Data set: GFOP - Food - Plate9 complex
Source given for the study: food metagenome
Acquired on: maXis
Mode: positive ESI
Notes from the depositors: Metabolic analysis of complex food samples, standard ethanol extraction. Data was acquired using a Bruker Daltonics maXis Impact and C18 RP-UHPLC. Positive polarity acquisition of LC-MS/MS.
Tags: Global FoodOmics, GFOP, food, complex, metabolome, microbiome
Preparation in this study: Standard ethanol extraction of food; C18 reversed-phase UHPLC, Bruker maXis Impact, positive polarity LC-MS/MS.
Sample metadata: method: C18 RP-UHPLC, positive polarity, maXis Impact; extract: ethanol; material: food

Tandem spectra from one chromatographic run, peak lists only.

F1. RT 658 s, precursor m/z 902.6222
top (>60%): [902.6255]
mid (5-25%): [563.3776]
low (<5%): [186.1268 215.1453 273.1913 389.2496 447.2972 505.3402 622.4240 679.4548 680.4675 737.5001 796.5501 853.6061]

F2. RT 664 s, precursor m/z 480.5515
top (>60%): [480.5534]
mid (5-25%): [478.5354]

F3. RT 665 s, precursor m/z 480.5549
top (>60%): [480.5540]
mid (5-25%): [478.5342]
low (<5%): [242.2914]

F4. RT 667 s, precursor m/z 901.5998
top (>60%): [901.6010]
mid (5-25%): [87.0459 475.2922 533.3325 591.3733]
low (<5%): [99.0830 157.1218 417.2504 649.4136 707.4553 765.5082 823.5377 899.1247 899.6208]

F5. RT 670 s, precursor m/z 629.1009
top (>60%): [629.0972]
mid (5-25%): [447.2988]
low (<5%): [351.2281 371.2440 389.2529 409.2675 496.3372 505.3306 525.3539 554.3762 563.3798 621.4399]

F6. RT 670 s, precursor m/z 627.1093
top (>60%): [624.0408]
mid (5-25%): [331.2104 389.2565 447.2982 448.2940 496.3362 505.3462 542.0134 621.4140 624.3771 625.0347 625.3004 625.3604 625.4090]

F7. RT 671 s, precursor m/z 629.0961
top (>60%): [629.0975]
mid (5-25%): [409.2744 467.3117]
low (<5%): [175.1364 371.2462 380.2483 389.2530 438.2928 496.3361 563.3853 621.4175]

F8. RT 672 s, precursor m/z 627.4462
top (>60%): [624.0385]
mid (5-25%): [351.2235 380.2490 389.2484 409.2793 438.2864 438.7909 447.2918 448.2956 496.3346 505.3362 563.3826 621.4316 625.0471]

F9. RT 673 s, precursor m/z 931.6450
top (>60%): [931.6461]
low (<5%): [81.0325 99.0842 115.0768 117.0951 447.2967 475.2896 505.3379 563.3840 621.4086 680.4651 737.5095 795.5471 929.6752]

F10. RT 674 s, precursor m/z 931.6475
top (>60%): [931.6368]
low (<5%): [115.0770 175.1371 215.1479 389.2511 447.2991 475.2891 505.3280 591.3740 679.4719 707.4534 765.5045 795.5519 853.5875]

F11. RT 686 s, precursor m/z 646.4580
top (>60%): [175.1355 389.2567 438.7966 447.3009 467.3177 496.3305 525.8599]
high (25-60%): [264.2657 371.2451 390.2596 409.2640 439.3009 467.8188 621.4264]

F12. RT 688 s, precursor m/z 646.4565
top (>60%): [447.2973 467.3099 505.3405]
high (25-60%): [117.0904 229.1465 342.2221 380.2493 380.7444 389.2605 448.2957 467.8072 496.3304 621.4183]

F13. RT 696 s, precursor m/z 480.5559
top (>60%): [480.5540]
mid (5-25%): [478.5414]
low (<5%): [242.2918]

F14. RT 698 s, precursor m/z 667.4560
top (>60%): [667.4551]
low (<5%): [311.2925 467.3104 510.8453 622.0386]

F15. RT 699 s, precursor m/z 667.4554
top (>60%): [667.4528]
low (<5%): [380.7486 417.2278 467.2986 481.3167 510.5604 533.3313 563.3886 583.3967]

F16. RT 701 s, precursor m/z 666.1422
top (>60%): [313.2006 409.2690 475.2843 496.3264 539.3563 563.3719 651.4406]
high (25-60%): [380.2406 447.3006 452.2880]

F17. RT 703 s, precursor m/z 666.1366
top (>60%): [117.0957 313.2051 438.2812 447.2964]
high (25-60%): [389.2497 409.2728 467.3184 475.2873 496.3372 505.3421 510.5657 621.4178 622.0253 651.7662]

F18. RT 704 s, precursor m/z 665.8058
top (>60%): [389.2581 423.2641 438.2987 447.2965 505.3388 525.3557 563.3850]
high (25-60%): [117.0943 409.2635 467.3130 467.8160 525.8387 564.3815 621.4262]

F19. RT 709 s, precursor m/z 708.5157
top (>60%): [495.2705 551.3315 607.3945 663.4587]
high (25-60%): [552.3353 608.3992 664.4619]
mid (5-25%): [439.2077 496.2711 553.3414 609.4035 665.4662 708.5179]
low (<5%): [497.2778]

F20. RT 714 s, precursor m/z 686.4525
top (>60%): [686.4520]
mid (5-25%): [423.2604 510.3302 649.4198]
low (<5%): [87.0468 452.2734 475.2901 533.3307]

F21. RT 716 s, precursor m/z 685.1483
top (>60%): [467.3081 496.3336 671.1111 679.4666 683.4410]
high (25-60%): [591.3784]

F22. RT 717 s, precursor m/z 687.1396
top (>60%): [685.4366 687.1382]
mid (5-25%): [438.7978]
low (<5%): [380.7518 389.2525 409.2660 467.3083]

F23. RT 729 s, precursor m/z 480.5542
top (>60%): [480.5537]
low (<5%): [478.5398]

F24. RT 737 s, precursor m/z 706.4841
top (>60%): [706.4836]
mid (5-25%): [438.2949 551.3298 563.3774 607.3912]

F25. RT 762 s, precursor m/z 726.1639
top (>60%): [726.1628]
mid (5-25%): [467.3047 685.4308 686.4339]

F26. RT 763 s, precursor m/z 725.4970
top (>60%): [725.4937]
mid (5-25%): [685.4385 686.4248 687.4405]

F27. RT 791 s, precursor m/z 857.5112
top (>60%): [283.0201]
high (25-60%): [857.5121]
mid (5-25%): [284.0221 575.5054 576.5108 577.5115 601.5188]
low (<5%): [133.0870 166.0928 265.0081 285.0283 301.0295 597.4888 602.5266]

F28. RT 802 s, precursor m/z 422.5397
top (>60%): [131.0039 149.0130]
high (25-60%): [167.0239]
mid (5-25%): [151.0138 306.0669]

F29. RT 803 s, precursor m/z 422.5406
top (>60%): [131.0024 149.0136]
high (25-60%): [167.0243]
mid (5-25%): [118.9966 310.0244]
